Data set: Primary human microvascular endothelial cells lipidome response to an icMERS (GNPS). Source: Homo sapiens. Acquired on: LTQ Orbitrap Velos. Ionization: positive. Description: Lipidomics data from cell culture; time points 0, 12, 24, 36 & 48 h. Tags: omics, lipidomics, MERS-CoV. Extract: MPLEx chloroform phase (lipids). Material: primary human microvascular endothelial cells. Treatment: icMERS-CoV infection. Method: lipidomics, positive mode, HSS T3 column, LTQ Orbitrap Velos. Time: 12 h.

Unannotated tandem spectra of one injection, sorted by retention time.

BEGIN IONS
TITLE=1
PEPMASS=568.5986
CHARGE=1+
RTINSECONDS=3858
268.3094 100
550.6848 28
312.3702 26
296.3570 25
300.3681 22
301.3588 16
269.2910 15
551.6397 10
522.6281 9
282.3051 5
549.7097 4
END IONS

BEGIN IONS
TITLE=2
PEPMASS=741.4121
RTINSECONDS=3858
723.6694 100
724.4399 100
365.3734 75
468.4964 42
367.4048 36
467.5161 35
366.3666 32
340.0909 17
624.7594 16
683.8876 16
342.0172 12
552.7358 10
454.3909 10
565.7949 10
566.6269 9
732.5247 9
600.6859 8
678.9102 8
453.4023 8
685.8652 7
721.3023 6
251.2560 6
END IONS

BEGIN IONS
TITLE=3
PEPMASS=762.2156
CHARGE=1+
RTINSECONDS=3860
184.0728 100
185.0763 11
149.0444 11
283.0478 10
281.0502 9
343.0144 9
301.0578 8
417.0331 6
299.0611 6
221.0838 6
282.0503 6
361.0255 5
357.0664 5
223.0804 4
300.0607 4
225.0427 4
151.0412 4
419.0310 4
342.0173 4
418.0345 3
147.0652 3
344.0146 3
END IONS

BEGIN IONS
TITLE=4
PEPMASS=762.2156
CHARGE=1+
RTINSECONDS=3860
620.6323 100
184.0724 68
505.1503 66
507.1139 66
283.0790 58
621.6644 44
506.1416 42
281.0333 40
431.1104 38
282.0345 29
433.0724 24
577.5531 21
284.0646 19
432.0993 19
744.9249 19
504.1956 17
430.1688 15
357.0788 12
285.0072 12
343.0653 11
301.0368 10
619.6775 9
END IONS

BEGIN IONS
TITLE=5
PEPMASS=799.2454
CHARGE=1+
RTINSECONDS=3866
739.6302 100
657.6504 59
184.0192 59
781.7578 47
740.6431 36
658.6661 36
780.7909 21
615.6794 12
741.8833 7
763.7728 7
616.7640 6
185.1180 5
643.8036 4
427.4987 4
711.7874 4
516.4597 3
755.7985 3
END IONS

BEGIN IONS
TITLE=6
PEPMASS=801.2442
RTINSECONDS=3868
184.0463 100
782.7745 32
659.6472 31
783.8612 26
660.7352 16
741.7743 12
645.6883 5
740.8035 5
742.8386 5
743.8463 4
560.4537 3
764.8187 3
185.1160 3
765.8244 3
616.7175 3
END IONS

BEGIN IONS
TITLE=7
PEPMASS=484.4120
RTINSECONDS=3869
356.4017 100
232.1693 62
467.4384 18
466.5133 17
465.5102 15
233.2021 14
END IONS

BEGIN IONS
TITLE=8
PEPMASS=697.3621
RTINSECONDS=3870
679.7574 100
680.4245 86
323.2974 79
311.3403 41
678.7906 34
566.6295 27
339.9867 27
641.5976 24
639.7640 21
305.3193 20
312.2874 11
640.6545 10
599.5901 6
596.6161 5
356.4120 5
661.7472 5
653.8326 5
427.7548 5
637.6461 5
636.7094 5
662.6647 4
638.6586 4
END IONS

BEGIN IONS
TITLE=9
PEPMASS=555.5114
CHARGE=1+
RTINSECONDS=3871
201.1123 100
173.0919 30
537.5788 14
538.5255 11
219.2105 7
243.1880 6
202.1812 6
145.1007 5
499.4492 5
END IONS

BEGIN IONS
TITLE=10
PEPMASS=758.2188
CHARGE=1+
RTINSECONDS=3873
281.0502 100
341.0166 72
299.0608 71
149.0444 60
415.0355 57
221.0836 52
359.0274 50
355.0691 46
225.0423 27
147.0652 20
429.0870 18
239.0941 15
344.9748 14
326.9648 12
285.0088 11
207.0318 10
475.0025 8
167.0549 7
266.9982 6
184.0727 5
400.9838 5
503.1063 4
END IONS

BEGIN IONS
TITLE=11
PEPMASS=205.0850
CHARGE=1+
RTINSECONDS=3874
205.0840 100
161.1061 78
END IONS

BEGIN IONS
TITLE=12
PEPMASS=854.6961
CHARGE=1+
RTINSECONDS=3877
184.0650 100
713.7518 70
795.7136 9
836.9723 7
185.0661 4
837.8290 4
END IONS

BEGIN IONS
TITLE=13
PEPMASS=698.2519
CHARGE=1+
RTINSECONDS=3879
221.0837 100
225.0423 60
149.0444 53
222.0842 41
281.0503 37
239.0942 29
295.1021 29
299.0609 23
282.0507 23
226.0425 22
207.0317 21
296.1028 19
300.0613 18
147.0652 17
240.0945 13
370.1217 10
369.1204 10
208.0317 9
150.0433 7
356.0692 7
355.0688 7
167.0549 7
END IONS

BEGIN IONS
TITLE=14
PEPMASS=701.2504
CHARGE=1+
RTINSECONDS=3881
221.0835 100
149.0442 82
225.0421 72
222.0843 49
226.0423 44
223.0800 40
227.0383 33
281.0503 33
239.0941 29
147.0651 29
282.0503 28
207.0315 25
283.0465 23
151.0409 21
150.0434 20
299.0608 18
300.0601 18
240.0945 17
301.0572 16
209.0285 14
208.0313 12
284.0483 11
END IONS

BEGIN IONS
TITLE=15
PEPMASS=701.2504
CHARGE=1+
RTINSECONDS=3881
684.1199 100
372.1297 32
221.0794 32
371.1301 31
370.1251 29
296.0865 29
295.0781 26
297.0876 26
222.0736 22
369.1678 18
223.0803 16
298.0710 16
683.0389 14
446.1871 11
445.0961 11
224.1435 9
444.0869 7
281.1940 6
309.2835 5
209.0812 5
594.1725 5
519.2588 5
END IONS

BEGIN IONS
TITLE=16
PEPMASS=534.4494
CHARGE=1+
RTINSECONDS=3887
268.2933 100
516.5843 81
517.3985 18
499.4854 9
394.4392 8
478.5834 8
502.6979 7
422.4870 7
296.3179 7
515.7521 6
366.4479 6
338.3856 5
END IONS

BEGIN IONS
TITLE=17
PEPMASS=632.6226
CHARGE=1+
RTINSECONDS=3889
613.6503 100
614.6106 88
265.2774 52
264.3118 50
601.6022 15
602.6213 15
266.2693 13
282.2792 7
283.2945 6
367.3805 3
409.4279 3
END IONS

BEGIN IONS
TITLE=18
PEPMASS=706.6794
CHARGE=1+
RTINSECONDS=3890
688.6874 100
580.3595 77
184.0408 76
648.6791 73
689.6014 66
630.6140 29
601.5511 29
579.5319 22
671.6595 22
407.4304 12
409.3181 12
650.5709 11
670.9462 10
565.6646 8
646.6926 7
661.7521 7
643.6591 7
581.4081 6
660.8122 5
406.7713 4
590.6879 4
435.3962 4
END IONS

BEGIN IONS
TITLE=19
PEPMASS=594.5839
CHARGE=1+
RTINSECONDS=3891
310.3093 100
267.2673 24
295.2987 20
239.2362 14
323.3297 11
328.3200 9
311.2929 5
576.6063 5
95.0849 3
END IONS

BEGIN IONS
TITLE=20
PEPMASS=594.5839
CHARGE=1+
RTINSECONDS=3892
310.3170 100
328.3594 35
295.3195 9
267.2972 8
576.6594 8
323.3643 5
239.2357 4
310.9258 4
END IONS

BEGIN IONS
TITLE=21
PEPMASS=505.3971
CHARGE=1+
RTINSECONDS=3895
487.4943 100
151.1625 14
488.5457 13
193.2097 10
123.1492 10
407.3774 9
165.1786 8
137.1527 8
379.4604 8
447.5433 7
459.2928 6
421.4930 6
435.4769 6
139.0886 6
361.3058 6
263.2887 5
393.4239 5
253.2435 5
446.4739 5
323.3195 5
463.1815 4
431.3981 4
END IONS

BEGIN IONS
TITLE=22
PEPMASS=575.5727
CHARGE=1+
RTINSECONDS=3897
557.6124 100
365.3669 18
323.3110 17
351.3291 16
407.4195 16
309.2475 16
393.3529 15
281.2194 15
337.3223 14
379.3284 14
295.2541 14
435.4080 13
491.4984 12
449.3860 12
267.2336 12
239.2056 11
519.5287 11
253.2900 10
225.2009 10
505.4304 10
539.5646 10
529.5940 10
END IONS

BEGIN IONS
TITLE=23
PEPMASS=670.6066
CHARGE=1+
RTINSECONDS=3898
614.5221 100
613.6311 10
652.6671 8
558.4584 7
653.4770 5
651.6194 4
END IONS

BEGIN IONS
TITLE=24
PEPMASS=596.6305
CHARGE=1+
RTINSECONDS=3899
328.3714 100
356.3965 72
300.3238 59
578.6331 49
272.2583 32
311.3297 29
312.3008 18
329.3362 15
310.2914 15
579.6249 14
296.3630 10
577.6908 9
295.3288 8
268.2361 8
324.3604 7
357.4087 7
301.3569 6
267.2816 5
560.5488 5
END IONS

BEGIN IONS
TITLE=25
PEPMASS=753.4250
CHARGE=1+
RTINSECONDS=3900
379.3574 100
736.2661 45
361.3561 32
339.9787 21
END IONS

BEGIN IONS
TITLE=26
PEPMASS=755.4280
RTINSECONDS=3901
379.3863 100
381.4145 94
738.4587 78
380.4088 52
361.4159 43
737.7844 41
363.4246 28
341.9928 22
340.1086 20
362.3942 15
341.0475 13
736.4584 9
698.2787 5
END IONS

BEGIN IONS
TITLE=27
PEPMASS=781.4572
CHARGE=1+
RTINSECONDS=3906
640.6592 100
639.6220 45
763.7586 15
392.2885 9
762.6685 7
390.3242 6
393.3514 6
764.6620 5
656.8124 3
725.7181 3
END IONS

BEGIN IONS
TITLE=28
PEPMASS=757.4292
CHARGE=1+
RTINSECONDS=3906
381.4383 100
740.4348 65
380.4270 54
739.7346 40
363.3699 31
738.9767 21
341.9850 19
379.3846 17
382.4219 16
697.5535 14
342.9056 12
341.0082 7
364.4227 6
738.3248 6
343.9499 4
393.2713 4
721.8744 4
END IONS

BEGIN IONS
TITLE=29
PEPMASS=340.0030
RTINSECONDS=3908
275.9983 100
263.0641 27
104.0384 15
218.9015 14
322.3487 14
130.9810 6
265.3269 4
321.3534 4
280.2834 4
254.2739 4
323.3471 4
304.2274 3
197.0556 3
END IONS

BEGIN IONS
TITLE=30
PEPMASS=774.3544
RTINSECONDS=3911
633.6548 100
184.0360 39
755.7197 24
756.6782 13
390.2829 5
632.6481 5
392.2957 4
393.3085 4
378.2733 4
619.7357 3
435.4260 3
END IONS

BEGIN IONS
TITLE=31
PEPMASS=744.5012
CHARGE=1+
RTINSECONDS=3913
603.5552 100
726.7835 56
725.9702 16
184.0636 14
727.7315 8
708.6730 6
684.9039 6
686.8194 5
476.4842 4
709.8045 3
735.7297 3
END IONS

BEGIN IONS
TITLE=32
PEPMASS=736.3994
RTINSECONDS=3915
184.0727 100
185.0764 21
186.0775 9
255.1552 8
656.0505 3
END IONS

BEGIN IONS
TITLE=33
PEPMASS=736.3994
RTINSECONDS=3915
718.8057 100
719.6642 72
701.7928 55
184.0440 47
717.9549 26
551.6578 18
700.8882 18
185.1323 15
680.7633 13
704.7453 13
367.3587 12
255.2323 11
690.0120 8
325.1705 8
595.7579 7
620.6884 7
661.9328 6
679.6291 6
676.7845 6
186.0479 6
352.4301 6
635.7824 6
END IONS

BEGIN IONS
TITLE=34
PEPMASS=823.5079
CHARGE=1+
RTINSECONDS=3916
184.0357 100
806.5106 30
805.6995 18
185.0314 14
463.4149 14
462.5118 12
767.7098 5
764.7683 4
END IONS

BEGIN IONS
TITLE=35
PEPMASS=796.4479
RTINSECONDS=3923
551.5333 100
655.6638 92
184.1723 53
778.8425 46
477.4294 29
763.6129 27
777.9061 23
579.5859 22
739.6949 18
779.6852 17
753.6406 16
523.5940 14
740.6304 12
709.5110 12
497.5789 12
737.8149 11
495.5449 11
578.7638 11
738.8358 11
733.8196 10
761.8772 9
615.7476 9
END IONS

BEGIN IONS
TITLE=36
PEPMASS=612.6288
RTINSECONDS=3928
262.2836 100
594.7401 24
595.5701 11
264.2754 9
357.1431 7
547.7287 7
368.4342 6
577.6953 5
505.7149 5
524.7784 5
151.0808 4
141.1655 4
155.0860 4
356.1567 4
529.8596 4
593.9180 4
169.2061 3
507.7885 3
END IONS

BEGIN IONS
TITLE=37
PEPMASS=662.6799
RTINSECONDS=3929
644.6764 100
607.3360 99
518.4709 17
645.6038 17
551.2598 14
462.3517 10
406.3828 10
626.7351 8
405.3696 7
434.3615 6
602.6341 6
461.4094 6
490.4992 4
630.7936 4
489.3896 4
604.6423 4
603.5457 4
617.7289 3
426.4863 3
433.3012 3
588.6423 3
END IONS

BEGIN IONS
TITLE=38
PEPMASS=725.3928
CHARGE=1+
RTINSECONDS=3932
351.3196 100
707.7878 71
669.5773 43
708.4689 39
339.9684 23
333.3441 22
364.2578 16
706.6451 13
365.3362 10
539.4039 8
651.4652 8
361.2807 5
697.6622 5
666.6108 5
627.7433 4
457.1191 4
681.6776 4
513.4204 4
667.6547 3
613.5837 3
END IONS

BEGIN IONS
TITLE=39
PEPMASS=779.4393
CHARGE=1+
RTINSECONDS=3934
762.3224 100
744.6340 14
339.9543 11
405.4824 11
594.2618 7
655.6161 7
654.6429 6
650.2253 6
183.9529 6
580.1544 6
760.9142 6
608.2119 5
678.3159 5
392.3332 5
552.0682 5
636.1832 5
566.1334 5
622.2917 5
538.2037 4
664.2981 4
387.3041 3
692.3144 3
END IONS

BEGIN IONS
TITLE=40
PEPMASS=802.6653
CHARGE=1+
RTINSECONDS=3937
184.0500 100
661.7236 75
784.9255 14
783.9133 8
617.6592 8
END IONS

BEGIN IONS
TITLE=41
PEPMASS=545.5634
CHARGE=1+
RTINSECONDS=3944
527.5857 100
528.5372 27
167.1647 15
191.1963 14
487.5533 8
149.1309 6
123.1147 6
233.2521 6
488.6902 5
419.4822 5
205.1767 4
165.2157 3
179.2305 3
489.6747 3
509.6071 3
151.2003 3
END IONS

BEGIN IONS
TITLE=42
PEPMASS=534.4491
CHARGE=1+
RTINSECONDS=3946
516.5226 100
284.2716 20
296.2823 11
476.5185 11
492.5993 10
506.6683 9
498.5379 7
324.3726 6
474.5042 6
154.9280 6
310.2917 6
END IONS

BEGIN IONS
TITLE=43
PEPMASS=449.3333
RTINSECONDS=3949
141.1280 100
431.3629 97
291.1611 95
290.1725 89
142.1236 73
289.0690 44
309.2497 39
308.2292 24
99.1084 22
100.1165 20
365.3770 20
432.2972 20
149.1452 8
391.3550 8
337.3666 7
151.1112 7
307.2518 6
170.1448 6
361.2679 5
237.2451 5
367.4106 5
150.1059 5
END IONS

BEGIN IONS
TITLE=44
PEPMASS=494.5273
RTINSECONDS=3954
476.5036 100
439.3049 85
END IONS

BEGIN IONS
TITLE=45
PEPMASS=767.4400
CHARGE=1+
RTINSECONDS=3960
393.3926 100
750.2080 59
375.3711 41
339.9993 20
711.5955 10
748.9935 8
626.6682 5
END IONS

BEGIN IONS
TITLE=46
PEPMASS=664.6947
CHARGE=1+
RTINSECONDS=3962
664.6934 100
496.2671 99
552.3301 84
309.2775 68
337.3089 65
495.2641 41
608.3930 30
551.3260 18
440.2037 10
352.3917 10
646.6351 10
439.2001 7
647.5475 7
395.2650 6
426.4309 5
365.3407 4
356.3849 3
618.6498 3
296.3291 3
121.1009 3
END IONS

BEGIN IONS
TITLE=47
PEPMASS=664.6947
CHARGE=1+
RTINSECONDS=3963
608.4636 100
646.7479 38
647.6647 18
607.4454 15
309.2811 12
552.3894 12
337.3353 12
629.6036 7
609.2513 5
551.3890 3
END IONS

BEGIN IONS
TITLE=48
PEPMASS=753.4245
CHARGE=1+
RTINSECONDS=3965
379.3419 100
736.1521 54
361.3959 34
339.9557 20
697.6360 7
696.6544 5
734.5803 4
379.9996 3
END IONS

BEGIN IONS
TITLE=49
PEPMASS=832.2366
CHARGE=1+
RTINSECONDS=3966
355.0688 100
184.0727 59
221.0836 51
281.0501 49
299.0607 34
149.0443 31
341.0165 27
415.0353 23
285.0086 22
359.0272 19
225.0423 18
239.0941 15
400.9831 12
266.9981 11
147.0651 10
344.9753 8
185.0763 7
326.9644 7
207.0316 6
429.0872 5
167.0548 4
418.9943 4
END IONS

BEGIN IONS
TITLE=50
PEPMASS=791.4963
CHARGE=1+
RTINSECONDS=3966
436.4551 100
418.4216 51
435.5059 49
775.5035 27
321.9789 26
607.5673 24
774.7621 21
417.4636 19
773.6250 7
323.0019 7
651.5890 6
606.5909 4
184.1440 4
493.5115 3
END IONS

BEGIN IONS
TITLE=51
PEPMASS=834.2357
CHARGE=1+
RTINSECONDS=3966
355.0688 100
357.0662 66
221.0836 65
281.0501 58
149.0444 51
356.0689 47
299.0609 37
184.0727 25
283.0474 25
341.0160 23
285.0085 22
225.0421 20
239.0942 20
417.0331 20
282.0506 18
415.0339 17
359.0273 17
147.0650 16
343.0145 15
300.0611 15
223.0800 14
222.0843 12
END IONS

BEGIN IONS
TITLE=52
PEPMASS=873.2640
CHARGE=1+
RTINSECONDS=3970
688.6908 100
854.8638 45
687.7288 45
855.9157 42
813.9184 24
184.1057 17
814.8444 12
599.6591 12
816.0170 9
813.0331 8
836.7967 7
812.1468 7
799.8583 7
827.9904 5
517.5409 5
689.4364 5
725.8218 5
785.9451 5
488.4916 5
185.0538 4
784.9042 4
817.8467 4
END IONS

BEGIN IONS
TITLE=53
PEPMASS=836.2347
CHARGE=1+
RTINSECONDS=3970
149.0442 100
184.0726 91
357.0658 71
221.0837 69
283.0473 62
281.0499 56
287.0056 46
299.0611 43
355.0690 41
285.0081 41
282.0496 40
301.0584 39
223.0796 39
225.0422 38
356.0704 34
222.0835 31
151.0410 31
147.0650 28
300.0615 28
343.0143 26
268.9950 25
286.0091 25
END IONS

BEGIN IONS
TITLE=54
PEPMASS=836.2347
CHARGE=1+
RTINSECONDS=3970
476.4398 100
357.0764 75
356.1143 40
355.0944 38
358.0811 32
359.0702 26
818.8429 20
651.5974 18
361.3018 16
283.0573 15
793.8059 12
474.4681 12
281.0227 11
505.1284 11
507.1746 11
818.0019 10
431.1402 10
792.7501 10
282.0419 9
506.1410 8
269.0041 7
776.7026 7
END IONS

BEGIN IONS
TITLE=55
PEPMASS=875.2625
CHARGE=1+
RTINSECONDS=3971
857.8479 100
690.7686 94
856.8937 91
601.5669 65
815.7631 52
689.6388 51
815.0958 34
816.7257 33
839.9238 26
184.0759 22
488.4904 20
817.8837 16
819.5919 15
858.7868 14
811.8864 14
838.7806 13
489.4830 13
800.8695 12
843.7505 11
590.7444 10
830.8839 10
619.5831 10
END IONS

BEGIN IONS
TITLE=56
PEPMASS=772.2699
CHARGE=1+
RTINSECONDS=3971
221.0835 100
225.0421 52
149.0443 41
281.0501 37
239.0941 30
299.0606 25
295.1018 24
207.0316 19
147.0651 14
369.1205 11
355.0686 10
184.0727 8
167.0549 5
209.0108 4
END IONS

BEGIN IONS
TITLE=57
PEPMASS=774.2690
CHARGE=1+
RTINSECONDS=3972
221.0835 100
225.0421 52
149.0442 51
184.0725 40
281.0498 31
239.0940 28
223.0800 27
222.0842 25
299.0609 22
207.0317 20
295.1021 19
147.0650 16
283.0472 15
227.0381 14
226.0416 12
282.0504 11
297.0982 10
301.0577 10
296.1026 9
151.0411 8
241.0906 8
240.0949 7
END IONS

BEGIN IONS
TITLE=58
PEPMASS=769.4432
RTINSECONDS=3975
751.8669 100
628.6230 89
395.4647 34
750.9441 27
711.8178 26
712.7802 19
752.6819 19
394.3694 17
467.4843 15
375.4559 15
713.8020 15
377.3967 14
184.0759 14
710.6808 12
627.7463 12
733.8547 12
468.5526 11
580.6991 10
342.2114 10
709.7519 10
495.5225 8
496.5769 8
END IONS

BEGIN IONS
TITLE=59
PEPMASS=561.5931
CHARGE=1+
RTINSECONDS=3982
543.5858 100
503.5599 33
477.5033 14
544.6047 11
525.5870 10
519.5894 10
435.5263 9
165.2078 8
309.2936 7
123.1041 7
151.1547 5
505.5225 5
351.3719 5
179.2159 4
141.1254 4
487.5703 3
225.2815 3
449.4334 3
501.5849 3
207.2220 3
END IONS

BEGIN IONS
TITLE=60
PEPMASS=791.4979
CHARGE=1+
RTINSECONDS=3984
606.5629 100
435.4357 30
417.4037 15
605.6924 10
773.7710 8
774.4995 6
650.6800 6
184.0970 5
321.9471 5
649.6715 3
END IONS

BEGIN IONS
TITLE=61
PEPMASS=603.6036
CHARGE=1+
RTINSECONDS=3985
585.6773 100
519.5117 12
463.4625 12
435.4387 11
421.4245 11
491.5010 10
567.6364 10
477.4849 10
449.4603 10
505.5342 9
407.4246 9
393.3606 8
365.3564 8
379.4139 8
533.5605 8
547.5314 7
351.3979 7
337.3456 6
323.3221 6
557.6679 5
501.5301 5
265.2589 4
END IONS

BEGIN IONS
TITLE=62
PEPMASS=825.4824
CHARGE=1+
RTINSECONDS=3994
184.0726 100
713.4290 82
657.3692 28
769.4908 15
185.0760 9
587.2893 8
124.9990 7
109.1000 4
END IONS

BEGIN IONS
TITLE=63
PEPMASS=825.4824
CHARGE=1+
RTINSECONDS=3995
808.3738 100
769.5780 88
451.4775 50
184.0306 8
699.5095 8
713.6680 7
807.1041 6
767.7740 6
766.8071 5
END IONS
